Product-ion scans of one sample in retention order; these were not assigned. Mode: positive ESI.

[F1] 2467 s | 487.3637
(342.1295 21)
(349.2125 12)
(350.2242 11)
(351.2670 14)
(359.2423 17)
(399.6865 18)
(403.2524 23)
(421.2254 14)
(443.2960 23)
(472.1227 12)
(482.0382 17)
(485.2656 16)
(485.3420 19)
(487.3579 100)

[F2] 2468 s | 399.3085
(103.8799 16)
(185.0675 18)
(185.1270 17)
(251.2545 15)
(255.2067 8)
(264.2983 23)
(265.3078 19)
(311.2899 16)
(322.8570 3)
(369.3227 12)
(397.2817 17)
(397.3165 14)
(397.3927 21)
(399.3029 100)

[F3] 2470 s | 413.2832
(198.1793 10)
(276.2662 20)
(349.2131 27)
(355.3309 23)
(371.1753 22)
(409.9940 22)
(411.2780 24)
(413.2824 100)

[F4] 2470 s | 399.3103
(153.0274 31)
(156.0431 17)
(184.0791 32)
(193.8891 17)
(222.0439 21)
(238.0441 32)
(253.2447 29)
(264.2697 22)
(268.1108 18)
(281.7264 22)
(311.2904 24)
(313.2371 27)
(321.9579 20)
(364.2850 19)
(375.2202 14)
(381.3229 15)
(397.0883 29)
(397.2151 22)
(397.3243 29)
(399.3096 100)

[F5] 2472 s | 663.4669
(189.1232 13)
(202.1234 13)
(205.1397 11)
(215.1413 16)
(219.1615 12)
(224.7993 15)
(231.2004 16)
(234.1304 20)
(275.9293 20)
(277.0833 11)
(296.8670 17)
(311.3049 8)
(375.2127 11)
(405.2610 14)
(482.7912 18)
(491.2826 13)
(520.5026 9)
(525.2952 9)
(554.3384 18)
(575.3726 12)
(576.3699 13)
(590.2489 13)
(598.3782 14)
(610.8461 12)
(637.8939 12)
(661.3892 8)
(661.4539 17)
(663.4655 100)

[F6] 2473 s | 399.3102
(169.1052 33)
(202.1968 100)
(207.1437 55)
(258.2083 53)
(264.2761 48)
(287.1558 19)
(293.1067 33)
(356.0696 45)
(379.3180 59)
(381.3151 48)
(397.2308 40)
(397.3101 45)

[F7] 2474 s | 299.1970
(206.0859 4)
(243.0892 9)
(262.1755 19)
(297.0582 15)
(297.2416 23)
(299.1964 100)

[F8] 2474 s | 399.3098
(137.1205 31)
(184.0660 25)
(195.0895 17)
(203.1448 15)
(215.1817 4)
(227.1692 24)
(253.2507 24)
(272.9771 22)
(285.2110 14)
(299.1816 22)
(299.2041 22)
(308.2486 21)
(339.2305 21)
(351.1669 24)
(365.3136 9)
(368.8300 20)
(379.3058 18)
(379.3329 11)
(381.3184 24)
(387.6817 23)
(397.2922 24)
(397.3196 22)
(399.3058 100)

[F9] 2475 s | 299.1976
(102.9298 9)
(186.1325 6)
(254.3027 24)
(297.2370 26)
(299.1985 100)

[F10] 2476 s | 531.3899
(113.0565 12)
(250.2506 11)
(262.2674 17)
(280.2731 15)
(397.7146 3)
(434.1141 13)
(491.2295 9)
(504.4239 14)
(518.4711 11)
(518.5173 11)
(521.7053 12)
(522.9096 4)
(528.3712 9)
(529.3549 14)
(529.4138 10)
(529.4824 8)
(531.3876 100)

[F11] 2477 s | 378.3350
(65.9306 24)
(91.9042 16)
(146.9973 7)
(173.1394 11)
(188.8196 3)
(232.1081 16)
(254.2929 8)
(328.1129 14)
(349.2099 13)
(360.1634 8)
(366.1962 15)
(374.7694 13)
(376.2606 15)
(378.3309 100)

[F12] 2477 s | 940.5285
(184.0724 18)
(313.2825 16)
(325.1875 17)
(440.2253 16)
(492.6888 19)
(544.4429 18)
(597.5945 19)
(601.5189 16)
(619.0603 16)
(621.4828 31)
(622.4798 59)
(623.4901 29)
(647.5063 21)
(726.4864 15)
(745.4817 32)
(746.4825 17)
(756.5799 20)
(765.5159 16)
(771.5134 17)
(774.6096 17)
(783.5760 19)
(804.5571 100)
(805.5533 45)
(805.6744 16)
(806.5515 30)
(807.5550 20)
(809.5958 15)
(940.5359 22)

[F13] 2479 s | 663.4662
(159.1329 27)
(188.1149 33)
(196.2186 17)
(215.1465 32)
(231.1393 24)
(254.1688 33)
(270.9863 28)
(296.1813 32)
(310.2730 17)
(314.2753 25)
(317.0238 24)
(375.2038 21)
(383.2542 31)
(411.2461 24)
(437.2756 30)
(531.2624 29)
(546.3599 20)
(586.6824 10)
(611.3948 35)
(630.2311 15)
(645.5586 15)
(652.4327 17)
(660.4210 20)
(661.3463 27)
(661.4312 40)
(661.4998 24)
(661.5917 12)
(663.4598 100)

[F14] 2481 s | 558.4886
(260.9440 23)
(340.1911 31)
(340.8919 10)
(353.0851 22)
(404.8682 3)
(407.3246 32)
(419.6893 12)
(423.0900 14)
(423.1958 15)
(440.5382 18)
(455.1778 14)
(480.9355 18)
(501.3911 19)
(554.8059 18)
(555.3166 25)
(555.8303 32)
(558.4821 100)

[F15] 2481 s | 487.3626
(258.1314 21)
(305.2434 14)
(321.1304 11)
(362.0414 11)
(426.7375 11)
(427.3785 12)
(484.2554 8)
(484.3779 12)
(485.3430 17)
(487.3563 100)

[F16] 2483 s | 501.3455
(135.1162 29)
(205.1252 29)
(235.9623 14)
(241.1526 19)
(325.1410 22)
(356.3134 26)
(367.1673 9)
(386.1489 4)
(403.2336 23)
(435.1875 18)
(438.3083 13)
(455.3307 17)
(456.3538 26)
(474.7676 6)
(499.2252 32)
(499.3644 34)
(501.3419 100)

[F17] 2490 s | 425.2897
(121.0934 14)
(134.9060 10)
(198.1932 3)
(215.0886 18)
(264.1985 13)
(285.3558 3)
(371.1598 14)
(373.2544 22)
(397.3496 23)
(401.6779 5)
(423.0774 8)
(423.3678 24)
(425.2856 100)

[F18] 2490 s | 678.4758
(124.9997 40)
(143.1073 38)
(159.1332 35)
(161.1135 26)
(184.0714 100)
(203.1649 37)
(222.1387 25)
(238.1422 28)
(252.1698 36)
(257.9080 43)
(278.1830 38)
(282.1704 39)
(285.2450 23)
(299.1907 23)
(338.3489 29)
(353.2759 30)
(356.2121 45)
(378.3310 25)
(393.2262 27)
(460.2831 43)
(469.2251 27)
(479.3410 35)
(486.9460 36)
(563.8636 37)
(573.8611 28)
(592.0178 33)
(635.3998 28)
(644.9034 27)

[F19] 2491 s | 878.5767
(84.9844 44)
(129.0672 32)
(146.9789 100)
(147.9778 33)
(159.0981 36)
(185.0732 33)
(233.1848 44)
(283.0173 30)
(301.0163 33)
(485.3105 35)
(554.3564 38)
(564.9594 31)
(569.4442 30)
(606.5037 30)
(625.4936 31)
(693.4637 38)
(695.5035 44)
(747.4623 43)
(749.4899 47)
(751.4965 47)
(752.4998 32)
(752.5515 31)
(805.5480 58)
(807.5626 64)
(808.5936 73)
(875.5597 58)
(876.5710 39)
(878.5695 36)

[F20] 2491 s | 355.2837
(101.0381 22)
(172.9877 15)
(184.0979 16)
(244.2877 10)
(260.1031 16)
(321.2943 16)
(321.3220 19)
(338.3388 100)
(339.3365 49)
(339.8648 5)
(340.3562 16)
(341.2261 12)
(343.2088 27)
(344.7947 20)
(349.3066 6)
(353.1188 10)
(353.2718 28)
(353.3137 18)
(355.2788 100)

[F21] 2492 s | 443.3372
(109.0998 45)
(203.9421 43)
(256.0621 31)
(259.2027 35)
(345.4225 7)
(378.3318 46)
(403.1894 35)
(406.3538 37)
(409.8647 45)
(434.6937 24)
(437.6797 28)
(441.0349 17)
(441.3264 100)
(441.3857 51)
(441.8329 40)

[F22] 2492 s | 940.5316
(146.9832 18)
(378.3849 20)
(446.2870 15)
(466.7556 14)
(597.4631 17)
(599.5007 16)
(621.4804 58)
(622.4958 15)
(623.5457 16)
(656.5032 19)
(745.4865 15)
(746.4686 20)
(747.4841 28)
(754.5082 16)
(798.5220 15)
(804.5453 100)
(804.6276 19)
(804.6980 14)
(804.7770 17)
(805.5624 75)
(806.5378 16)
(808.5673 24)
(831.5941 17)
(855.0380 16)
(872.5264 27)
(873.5446 16)
(874.5275 15)
(940.5354 29)

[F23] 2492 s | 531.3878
(135.0052 8)
(190.0785 8)
(239.1772 14)
(268.3124 8)
(390.2938 10)
(443.2886 13)
(443.7869 12)
(476.0550 7)
(513.3369 10)
(525.6726 4)
(526.3476 5)
(529.3567 21)
(529.4406 9)
(531.3842 100)

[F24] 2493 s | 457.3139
(205.2134 14)
(241.1864 13)
(270.3258 20)
(415.1837 19)
(427.9047 12)
(442.2216 5)
(452.4877 14)
(453.9439 11)
(454.8722 7)
(455.1776 14)
(455.2073 13)
(455.2837 14)
(455.3176 30)
(455.3474 6)
(457.3097 100)

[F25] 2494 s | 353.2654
(139.1771 28)
(184.0679 21)
(194.0714 19)
(209.1055 23)
(222.1116 23)
(224.2325 8)
(239.0878 19)
(254.2292 10)
(296.2909 29)
(303.2867 16)
(315.6623 21)
(317.8139 5)
(321.3062 19)
(321.3295 23)
(326.8602 21)
(332.3075 19)
(338.3348 41)
(340.0256 15)
(343.2047 11)
(350.3177 15)
(351.1146 14)
(353.2629 100)

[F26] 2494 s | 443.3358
(179.0736 23)
(202.1200 15)
(247.9652 7)
(276.1069 13)
(320.2433 16)
(355.2364 13)
(379.2979 19)
(405.3199 24)
(407.3120 10)
(441.2934 12)
(441.3333 9)
(443.3300 100)

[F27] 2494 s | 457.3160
(157.9337 15)
(220.0892 5)
(325.1548 30)
(369.7851 28)
(411.1495 15)
(413.1922 28)
(414.2599 13)
(414.3287 12)
(420.3081 30)
(436.4113 25)
(438.4117 25)
(445.1867 23)
(454.2994 28)
(454.5029 15)
(455.3426 33)
(457.3146 100)

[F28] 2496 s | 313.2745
(118.1098 13)
(239.2417 24)
(256.1702 38)
(311.2198 21)
(311.2545 33)
(311.3075 29)
(313.2729 100)

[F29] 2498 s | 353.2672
(91.0577 14)
(135.1044 11)
(145.9406 16)
(184.0787 16)
(184.7781 14)
(218.2169 14)
(238.0987 13)
(289.2548 14)
(321.3223 12)
(321.3615 16)
(324.3771 15)
(331.2896 15)
(332.2893 9)
(334.3004 6)
(337.2920 10)
(338.3423 47)
(351.1629 12)
(351.2747 15)
(353.2633 100)

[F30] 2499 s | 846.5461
(146.9794 86)
(162.9609 23)
(166.1365 26)
(184.0748 100)
(239.2476 23)
(303.1758 31)
(391.3428 24)
(443.2838 30)
(451.2812 23)
(566.4387 26)
(597.4866 39)
(599.4995 48)
(608.6690 28)
(647.5051 30)
(647.5573 26)
(662.5240 25)
(753.5406 22)
(754.5508 36)
(781.5304 24)
(782.5698 46)
(786.6195 25)
(787.4626 24)
(804.5566 29)
(805.5657 32)
(820.5000 32)
(843.4762 24)
(843.6437 24)
(844.4942 29)

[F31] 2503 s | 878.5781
(146.9810 100)
(184.0640 37)
(184.0868 39)
(205.1505 43)
(257.8404 43)
(326.2098 39)
(601.5376 41)
(624.5445 39)
(625.5173 62)
(626.5129 71)
(669.4370 49)
(676.6264 39)
(726.4849 43)
(728.5176 37)
(728.5712 37)
(746.4887 47)
(750.5880 45)
(752.5059 37)
(752.5461 52)
(804.5562 73)
(807.3448 37)
(808.5809 45)
(809.5748 62)
(812.5120 50)
(872.5165 64)
(875.5382 86)
(875.5912 50)
(876.5551 64)

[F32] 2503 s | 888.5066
(146.9859 39)
(176.1375 24)
(184.0757 54)
(185.0694 36)
(231.1938 27)
(420.7770 33)
(498.4560 31)
(545.4308 24)
(571.4675 25)
(635.0778 30)
(637.5858 28)
(647.5149 25)
(648.5076 27)
(694.4526 48)
(697.4899 26)
(702.5480 30)
(727.4875 27)
(752.5225 100)
(756.5843 26)
(782.5690 40)
(805.5886 33)
(817.5297 27)
(819.4867 29)
(820.6028 25)
(872.5350 31)
(884.6130 58)
(886.6394 27)
(888.5027 33)

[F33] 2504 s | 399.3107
(172.0576 23)
(243.1666 18)
(264.2561 10)
(268.2697 19)
(272.8389 25)
(321.3294 23)
(357.1577 18)
(373.8531 13)
(376.9623 16)
(379.3520 20)
(379.8983 24)
(380.8290 18)
(397.2220 21)
(397.2814 8)
(397.3173 20)
(399.3065 100)

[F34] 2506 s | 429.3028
(149.0438 37)
(194.1573 40)
(415.2318 18)
(426.3590 36)
(427.2381 24)
(427.3011 100)
(427.3984 13)

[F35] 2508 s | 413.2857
(108.0556 65)
(219.0524 12)
(309.3776 100)
(344.2780 59)
(370.2064 88)
(371.1291 90)
(371.1559 76)
(382.7880 24)
(394.0270 53)
(411.2469 73)
(411.2751 96)
(411.3396 76)

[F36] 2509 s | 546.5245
(262.2501 59)
(264.2601 65)
(333.8725 35)
(338.2760 52)
(378.3467 61)
(447.3890 53)
(495.8016 48)
(546.5176 100)

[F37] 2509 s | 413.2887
(131.0766 11)
(189.0084 8)
(245.1464 7)
(270.9707 3)
(299.0121 9)
(411.2513 9)
(411.3360 9)
(413.2842 100)

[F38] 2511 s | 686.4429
(127.1497 36)
(132.0732 42)
(133.0852 39)
(138.0979 50)
(146.9925 40)
(149.0488 32)
(185.0731 33)
(216.1250 44)
(229.1396 38)
(249.8824 34)
(250.1780 37)
(254.8036 41)
(280.1963 34)
(283.0594 37)
(302.7056 44)
(332.6923 48)
(343.0926 33)
(355.0820 44)
(383.8506 44)
(429.0873 34)
(439.2119 34)
(503.3841 53)
(504.3804 42)
(568.8510 37)
(603.4370 35)
(651.9158 33)
(673.9661 38)
(686.4348 100)

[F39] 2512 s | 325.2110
(182.0636 23)
(309.1394 23)
(323.2895 19)
(325.2119 100)

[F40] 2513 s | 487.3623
(163.1513 6)
(195.0032 5)
(228.7631 3)
(244.2032 5)
(253.1964 3)
(254.2956 1)
(290.8192 7)
(300.9639 4)
(313.2889 2)
(324.8248 5)
(347.4205 4)
(414.2475 5)
(421.3031 4)
(439.4278 3)
(441.1302 3)
(450.2352 1)
(469.2455 5)
(476.9049 3)
(484.3463 5)
(485.0686 3)
(485.1212 3)
(485.1737 5)
(485.3571 5)
(485.6556 5)
(487.3578 100)

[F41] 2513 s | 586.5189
(274.8229 7)
(288.1060 5)
(302.1206 7)
(349.2018 6)
(369.1580 6)
(375.3077 2)
(451.0204 6)
(475.4210 4)
(487.2959 7)
(543.3937 5)
(555.2826 7)
(558.8354 7)
(580.2508 4)
(582.7922 4)
(583.2579 5)
(583.3780 6)
(583.4597 5)
(584.3462 10)
(584.8245 3)
(586.5159 100)

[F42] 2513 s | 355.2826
(131.0557 41)
(161.1333 23)
(184.0624 12)
(225.8880 14)
(227.1989 38)
(269.1301 30)
(313.2854 18)
(319.2510 19)
(321.3150 30)
(336.1461 33)
(338.3414 35)
(346.2946 25)
(350.8461 10)
(353.1853 28)
(353.2565 25)
(355.2804 100)

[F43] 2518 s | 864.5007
(111.1175 21)
(126.0043 18)
(131.0879 22)
(146.9815 32)
(147.9850 18)
(184.0736 100)
(206.1403 21)
(262.0630 19)
(263.0554 19)
(298.6921 28)
(313.8636 22)
(373.9076 20)
(466.2962 21)
(538.3403 18)
(545.4486 23)
(669.4460 24)
(682.5212 18)
(701.5721 19)
(728.5175 52)
(729.5064 22)
(729.5490 22)
(729.9040 18)
(796.5044 21)
(835.5327 20)
(861.5745 26)
(861.6374 27)
(862.6188 20)
(864.4902 35)

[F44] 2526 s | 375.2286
(131.0580 18)
(243.8770 10)
(363.1841 18)
(373.1843 17)
(375.2267 100)

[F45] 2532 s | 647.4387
(133.1012 11)
(200.1489 13)
(252.2768 20)
(272.1957 18)
(297.2708 9)
(298.2486 6)
(304.6945 13)
(305.2883 8)
(397.0757 12)
(405.3281 7)
(454.2699 9)
(499.3445 12)
(499.4112 10)
(499.9979 7)
(559.4143 12)
(584.4742 7)
(587.5790 8)
(643.2825 8)
(644.2866 10)
(644.5087 9)
(645.3570 6)
(645.5389 8)
(647.4311 100)

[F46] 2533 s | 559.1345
(159.1404 22)
(300.1987 20)
(454.8546 23)
(480.2067 3)
(495.1053 9)
(537.4217 20)
(544.5209 17)
(551.5406 13)
(553.0126 11)
(553.2932 10)
(556.3517 9)
(557.3442 17)
(557.3934 11)
(557.4416 18)
(557.4967 13)
(559.1315 100)

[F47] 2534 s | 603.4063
(135.0074 21)
(163.1132 15)
(179.0044 10)
(252.3177 15)
(283.2631 33)
(339.7982 11)
(345.9730 23)
(424.3618 23)
(431.1475 20)
(450.2607 20)
(483.3361 11)
(499.3398 23)
(512.1872 27)
(555.1611 17)
(557.3981 27)
(560.5527 25)
(572.9552 9)
(573.9456 7)
(582.8837 15)
(601.3912 20)
(601.4693 42)
(601.5179 18)
(601.7618 13)
(601.8203 27)
(603.4097 100)

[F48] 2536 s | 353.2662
(159.0272 4)
(184.0647 25)
(244.1468 13)
(287.9468 21)
(296.3037 21)
(298.9005 32)
(317.2142 24)
(319.2965 31)
(347.7979 11)
(349.2716 15)
(349.9892 13)
(353.2642 100)

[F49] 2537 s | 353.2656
(82.9798 4)
(159.8636 11)
(160.9465 2)
(185.7984 4)
(236.1053 14)
(257.2722 11)
(331.2859 9)
(335.7052 5)
(351.2144 11)
(353.2652 100)

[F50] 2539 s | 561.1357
(190.0238 16)
(202.1260 21)
(212.9737 16)
(250.2734 20)
(262.2565 39)
(280.2524 26)
(291.8958 9)
(308.9406 19)
(309.3287 10)
(371.7921 12)
(541.3713 10)
(543.5712 8)
(546.4354 18)
(546.5264 57)
(547.3747 8)
(547.5328 9)
(550.7061 13)
(551.6117 9)
(554.2629 9)
(556.8923 13)
(557.4320 14)
(558.4911 15)
(559.1274 100)
(559.2034 21)
(559.2880 10)
(559.3783 56)
(559.5037 11)
(561.1309 38)

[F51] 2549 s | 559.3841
(151.0804 17)
(368.1088 9)
(411.1903 11)
(517.3130 12)
(521.1871 10)
(553.7151 9)
(554.5904 5)
(556.3854 11)
(556.4323 13)
(557.0234 13)
(557.3578 15)
(557.4271 19)
(557.4929 13)
(559.3762 100)

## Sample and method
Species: Mus musculus
Mass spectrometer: maXis
Material: brain
Data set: Autism MIA mouse model 20140808
